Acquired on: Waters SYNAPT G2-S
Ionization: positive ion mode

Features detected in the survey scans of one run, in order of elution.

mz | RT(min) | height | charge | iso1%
845.685 | 12.19 | 4.2e2 | - | -
677.474 | 12.19 | 4.1e2 | - | -
810.570 | 12.19 | 4.1e2 | - | -
794.594 | 12.19 | 3.5e2 | - | -
827.645 | 12.21 | 7.5e2 | - | -
340.085 | 12.21 | 5.4e2 | - | -
734.529 | 12.21 | 5.3e2 | - | -
745.594 | 12.21 | 4.9e2 | - | -
799.675 | 12.21 | 4.6e2 | - | -
696.575 | 12.21 | 3.9e2 | - | -
819.669 | 12.21 | 3.6e2 | - | -
735.526 | 12.23 | 4.6e2 | - | -
719.509 | 12.23 | 4.3e2 | - | -
791.639 | 12.23 | 3.9e2 | - | -
368.424 | 12.23 | 3.6e2 | - | -
691.490 | 12.25 | 1.5e3 | 1 | 46
903.722 | 12.25 | 5.6e2 | - | -
820.652 | 12.25 | 5.6e2 | 1 | 72
842.671 | 12.25 | 4.3e2 | - | -
791.580 | 12.25 | 4.0e2 | - | -
324.063 | 12.25 | 4.0e2 | - | -
896.715 | 12.25 | 3.8e2 | - | -
675.514 | 12.26 | 8.9e2 | 1 | 44
670.559 | 12.26 | 6.6e2 | 1 | 44
808.742 | 12.26 | 6.3e2 | - | -
761.595 | 12.26 | 5.5e2 | - | -
682.501 | 12.26 | 4.8e2 | - | -
718.563 | 12.26 | 4.3e2 | - | -
747.573 | 12.26 | 4.2e2 | - | -
600.468 | 12.26 | 3.9e2 | - | -
814.596 | 12.26 | 3.6e2 | - | -
635.486 | 12.26 | 3.5e2 | - | -
561.359 | 12.28 | 5.1e2 | - | -
813.634 | 12.28 | 5.0e2 | - | -
779.575 | 12.28 | 4.4e2 | - | -
445.263 | 12.30 | 8.6e2 | - | -
550.342 | 12.30 | 7.0e2 | - | -
382.996 | 12.30 | 6.1e2 | - | -
240.232 | 12.30 | 6.0e2 | - | -
876.708 | 12.30 | 5.4e2 | - | -
